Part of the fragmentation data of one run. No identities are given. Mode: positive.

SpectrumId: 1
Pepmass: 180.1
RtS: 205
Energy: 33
# Mass, Rel. Int.
132.0, 12
133.0, 44
134.1, 42
135.1, 7
147.0, 3
148.0, 3
151.0, 5
161.0, 6
162.2, 23
163.0, 100

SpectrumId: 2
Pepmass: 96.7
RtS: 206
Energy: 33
# Mass, Rel. Int.
79.0, 1
96.8, 100

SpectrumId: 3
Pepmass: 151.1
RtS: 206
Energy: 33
# Mass, Rel. Int.
122.3, 4
123.1, 100
124.0, 17
151.1, 24

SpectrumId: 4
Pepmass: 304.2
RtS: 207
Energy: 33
# Mass, Rel. Int.
199.1, 22
257.2, 15
258.3, 9
285.2, 47
286.4, 45
287.0, 100

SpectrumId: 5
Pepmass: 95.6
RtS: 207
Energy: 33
# Mass, Rel. Int.
66.9, 1
96.0, 100

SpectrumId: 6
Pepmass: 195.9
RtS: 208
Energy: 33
# Mass, Rel. Int.
162.9, 12
163.9, 100
177.1, 5
178.1, 5
181.6, 6

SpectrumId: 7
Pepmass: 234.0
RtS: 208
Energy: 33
# Mass, Rel. Int.
215.2, 2
217.1, 100

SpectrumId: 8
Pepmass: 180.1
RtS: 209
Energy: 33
# Mass, Rel. Int.
132.0, 12
133.0, 51
134.1, 43
135.0, 8
137.2, 2
147.0, 3
147.9, 4
151.0, 5
152.1, 3
161.0, 8
162.2, 15
163.0, 100

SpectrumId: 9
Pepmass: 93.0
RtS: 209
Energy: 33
# Mass, Rel. Int.
60.8, 28
62.7, 1
74.9, 3
93.0, 100

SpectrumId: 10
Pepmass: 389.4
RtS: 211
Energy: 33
# Mass, Rel. Int.
312.4, 7
313.3, 100
314.2, 33
324.5, 5
325.4, 40
326.4, 26
342.2, 2
343.2, 15
344.4, 11
370.8, 18
371.4, 57
372.4, 45

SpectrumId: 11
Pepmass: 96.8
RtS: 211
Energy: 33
# Mass, Rel. Int.
95.9, 100
96.9, 96

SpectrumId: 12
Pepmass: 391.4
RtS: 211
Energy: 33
# Mass, Rel. Int.
149.0, 7
313.3, 28
314.3, 77
315.3, 13
325.3, 6
326.4, 41
327.4, 8
343.3, 2
344.4, 18
345.4, 3
372.3, 100
373.3, 21
374.4, 3

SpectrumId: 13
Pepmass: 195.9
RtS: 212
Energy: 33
# Mass, Rel. Int.
163.1, 14
164.0, 100
177.0, 6
178.1, 4
179.1, 2
181.7, 5

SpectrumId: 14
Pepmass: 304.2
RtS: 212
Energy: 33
# Mass, Rel. Int.
199.1, 17
285.5, 3
286.1, 4
286.9, 100

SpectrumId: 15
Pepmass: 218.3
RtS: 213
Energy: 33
# Mass, Rel. Int.
70.0, 4
87.9, 21
102.0, 15
106.1, 20
155.0, 7
156.1, 2
172.1, 3
173.1, 4
174.2, 6
199.0, 4
200.2, 100
201.2, 14

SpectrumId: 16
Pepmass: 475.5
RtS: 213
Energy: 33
# Mass, Rel. Int.
163.1, 100
164.2, 9
375.5, 7

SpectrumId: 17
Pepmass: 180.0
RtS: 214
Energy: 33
# Mass, Rel. Int.
122.9, 3
131.9, 15
133.0, 52
134.0, 38
135.1, 6
137.1, 3
146.9, 4
148.0, 3
151.0, 9
152.1, 4
161.0, 9
162.0, 15
163.0, 100
180.2, 2

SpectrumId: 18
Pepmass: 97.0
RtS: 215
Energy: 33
# Mass, Rel. Int.
55.0, 1
97.0, 100

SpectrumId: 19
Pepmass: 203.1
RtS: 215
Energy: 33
# Mass, Rel. Int.
159.0, 100
160.2, 13
185.0, 22

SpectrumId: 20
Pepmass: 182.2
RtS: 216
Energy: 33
# Mass, Rel. Int.
133.1, 45
134.1, 100
135.0, 41
136.1, 7
162.0, 3

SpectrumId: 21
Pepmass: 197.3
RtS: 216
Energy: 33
# Mass, Rel. Int.
83.2, 2
89.0, 3
102.0, 2
127.1, 7
134.3, 4
135.9, 3
137.1, 4
138.3, 2
139.2, 4
142.1, 4
150.1, 18
151.1, 10
152.2, 7
153.4, 5
154.1, 4
154.9, 4
160.9, 3
163.1, 34
164.2, 98
165.2, 92
166.1, 13
167.5, 5
168.2, 11
178.0, 9
179.1, 100
180.0, 87
181.1, 86
181.7, 13

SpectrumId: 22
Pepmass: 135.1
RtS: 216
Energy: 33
# Mass, Rel. Int.
88.9, 3
135.1, 100

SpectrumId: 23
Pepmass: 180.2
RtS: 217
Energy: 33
# Mass, Rel. Int.
132.0, 12
133.0, 89
134.0, 100
135.0, 20
160.9, 4
161.9, 4
163.0, 2

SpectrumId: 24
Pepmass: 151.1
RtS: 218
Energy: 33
# Mass, Rel. Int.
122.1, 15
123.0, 100
124.0, 8
132.1, 3
133.0, 4
151.0, 32

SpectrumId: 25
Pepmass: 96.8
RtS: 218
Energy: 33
# Mass, Rel. Int.
95.8, 100
97.0, 80

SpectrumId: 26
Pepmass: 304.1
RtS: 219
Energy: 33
# Mass, Rel. Int.
111.0, 3
199.0, 19
270.9, 3
272.1, 2
285.1, 5
286.4, 32
287.0, 100

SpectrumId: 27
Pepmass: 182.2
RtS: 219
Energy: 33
# Mass, Rel. Int.
132.9, 47
133.9, 100
135.0, 41
136.0, 6
150.0, 3
161.9, 4
162.9, 2

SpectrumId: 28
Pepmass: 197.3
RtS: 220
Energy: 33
# Mass, Rel. Int.
104.9, 2
123.1, 3
135.1, 7
136.0, 4
136.9, 5
138.9, 3
140.9, 3
150.1, 4
151.2, 6
152.2, 2
153.1, 3
154.2, 4
155.0, 2
160.9, 9
163.0, 52
164.0, 100
165.0, 52
166.0, 7
168.0, 5
169.1, 8
170.1, 2
178.1, 35
179.1, 89
180.1, 86
181.3, 5

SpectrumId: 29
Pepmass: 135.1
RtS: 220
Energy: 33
# Mass, Rel. Int.
89.0, 17
107.1, 1
117.0, 1
135.0, 100

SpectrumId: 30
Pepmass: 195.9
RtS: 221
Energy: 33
# Mass, Rel. Int.
133.9, 2
163.0, 25
163.9, 100
177.0, 8
178.1, 6
179.0, 3
182.0, 3

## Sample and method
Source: Nicotiana tabacum
Run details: strain: White Burley; material: leaf; method: LC-MS positive ion mode, Thermo LTQ
Project: M-CMV infected Nicotiana tabacum
